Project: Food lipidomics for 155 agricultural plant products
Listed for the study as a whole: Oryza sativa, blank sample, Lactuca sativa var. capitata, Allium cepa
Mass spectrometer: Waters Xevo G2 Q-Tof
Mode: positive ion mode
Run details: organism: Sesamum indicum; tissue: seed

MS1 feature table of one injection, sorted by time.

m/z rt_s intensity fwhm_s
182.196 656 3.7e2 3
900.788 656 1.5e3 5
1102.050 656 8.9e2 2
877.798 656 7.8e2 1
896.780 656 5.7e2 6
838.774 656 4.8e2 2
794.734 656 4.3e2 2
149.022 656 1.1e3 3
384.350 656 7.5e2 3
963.908 656 6.6e2 2
156.114 656 6.3e2 7
1018.877 656 5.4e2 4
517.286 656 5.2e2 13
953.871 656 4.6e2 5
904.810 656 4.4e2 10
954.839 656 4.1e2 3
123.934 656 4.1e2 2
977.923 656 9.2e2 4
167.037 656 9.1e2 2
1157.017 656 8.0e2 6
127.110 656 5.6e2 3
371.316 657 1.3e3 8
1040.952 657 8.5e2 5
444.404 657 6.6e2 8
416.370 657 6.6e2 1
836.777 657 6.0e2 5
1157.043 657 5.7e2 4
823.744 657 5.6e2 5
810.754 657 5.5e2 3
1033.876 657 4.3e2 2
936.917 657 4.1e2 5
166.961 657 4.0e2 2
187.127 657 3.9e2 6
1016.936 657 1.2e3 3
1183.048 657 8.8e2 9
936.880 657 6.9e2 4
875.772 657 5.3e2 4
796.726 657 5.1e2 4
851.763 657 5.0e2 4
808.721 657 4.5e2 4
809.730 657 4.0e2 7
327.003 657 5.6e2 5
980.865 657 5.6e2 5
441.292 658 1.1e3 6
207.161 658 5.0e2 5
980.848 658 4.4e2 8
794.721 658 4.3e2 8
111.094 658 3.9e2 3
1017.930 659 9.7e2 3
413.266 659 5.9e2 5
874.785 659 5.7e2 6
444.415 659 5.1e2 5
195.126 659 6.9e2 15
963.890 659 6.9e2 5
822.757 659 5.8e2 4
897.774 659 4.6e2 6
237.171 659 4.4e2 8
418.242 660 5.6e2 4
293.186 660 4.1e2 4
149.025 661 1.6e3 40
123.931 661 4.8e2 3
117.092 661 4.3e2 5
1012.774 661 3.7e2 4
293.202 661 6.4e2 6
267.145 661 5.0e2 5
433.320 661 4.2e2 4
977.912 661 8.9e2 6
822.738 661 8.3e2 3
876.794 661 7.3e2 7
838.787 661 6.1e2 4
796.738 661 5.5e2 4
519.300 661 5.1e2 8
962.893 661 4.4e2 4
207.157 662 4.4e2 3
1184.050 662 9.1e2 7
198.161 662 5.3e2 9
872.755 662 4.8e2 2
948.909 662 4.0e2 2
809.750 662 3.6e2 3
149.022 663 1.4e3 4
338.340 663 9.8e2 8
199.169 663 8.3e2 2
139.047 663 5.1e2 11
188.961 663 1.5e3 13
1054.943 663 1.0e3 1
937.894 663 1.0e3 2
293.177 663 5.4e2 8
421.329 663 4.8e2 3
139.041 663 3.7e2 7
444.397 663 7.7e2 2
477.363 663 6.9e2 5
873.766 663 3.8e2 12
450.352 663 3.6e2 3
125.933 663 3.5e2 16
433.333 664 7.3e2 2
979.870 664 5.6e2 4
823.746 664 4.6e2 2
428.370 664 4.1e2 5
1185.049 664 3.8e2 4
111.093 664 7.2e2 5
989.930 664 7.0e2 4
810.750 664 5.5e2 6
1043.951 664 4.3e2 7
836.759 664 3.9e2 4
279.160 664 1.3e3 1
428.387 664 6.8e2 4
1006.880 665 5.4e2 6
329.004 665 4.6e2 5
504.322 665 4.4e2 10
226.177 665 4.4e2 3
1019.878 665 1.1e3 1
193.148 665 8.6e2 8
156.112 665 4.3e2 9
485.431 665 4.0e2 8
441.293 665 3.5e2 7
874.768 666 1.2e3 3
1042.965 666 1.0e3 8
901.786 666 8.3e2 5
897.760 666 6.0e2 8
1018.945 666 5.8e2 5
229.201 666 3.9e2 16
822.751 668 4.7e2 5
903.799 668 4.5e2 8
450.327 668 3.6e2 6
1035.874 668 1.1e3 8
898.758 668 7.7e2 7
1005.899 668 7.6e2 10
1127.057 668 6.4e2 9
163.136 668 4.2e2 13
1132.017 668 3.7e2 6
117.095 668 3.7e2 8
1028.926 669 9.3e2 10
195.130 669 6.8e2 4
978.918 669 6.4e2 11
951.888 669 5.4e2 6
199.169 669 4.0e2 10
1018.931 669 3.9e2 17
951.869 670 1.1e3 6
976.934 670 8.1e2 7
968.835 670 7.4e2 3
1084.980 670 6.3e2 4
951.911 670 6.0e2 8
433.312 670 4.9e2 5
969.870 670 3.6e2 9
899.782 671 1.0e3 5
901.796 671 7.6e2 10
896.761 671 7.4e2 4
903.826 671 5.8e2 7
904.821 671 5.5e2 6
167.036 671 4.9e2 18
848.763 671 4.8e2 12
1012.931 671 4.2e2 9
965.876 672 1.3e3 7
309.230 672 7.7e2 16
796.725 672 4.6e2 13
327.083 672 4.0e2 8
449.334 673 8.3e2 12
127.113 673 6.3e2 6
795.726 673 5.2e2 5
824.778 673 3.8e2 9
193.134 674 8.7e2 8
1041.920 674 7.4e2 10
111.097 674 4.6e2 6
850.767 674 3.5e2 7
994.881 675 1.6e3 9
444.399 675 6.3e2 10
1106.001 675 4.2e2 5
1027.952 676 1.4e3 7
151.098 676 1.1e3 25
1002.941 676 8.5e2 9
896.781 676 5.7e2 3
283.264 676 5.0e2 5
141.127 676 4.6e2 4
1011.844 676 4.2e2 5
1009.861 676 1.1e3 5
393.296 676 9.4e2 4
166.961 676 5.2e2 4
418.248 676 4.7e2 11
384.345 676 4.2e2 8
164.958 676 3.9e2 14
156.141 676 3.6e2 6
995.872 677 1.0e3 5
293.174 677 6.3e2 6
478.365 677 4.9e2 5
1032.972 677 4.6e2 11
198.162 677 4.5e2 4
400.349 677 4.3e2 9
1031.950 677 1.5e3 11
193.144 677 9.2e2 9
371.307 677 8.4e2 5
166.957 677 5.0e2 6
837.769 677 4.6e2 3
1044.934 677 4.4e2 4
171.134 677 4.1e2 7
445.409 677 3.7e2 7
103.113 678 1.3e3 19
1009.844 678 7.8e2 5
156.115 678 6.3e2 7
117.092 678 5.5e2 12
796.740 678 5.1e2 4
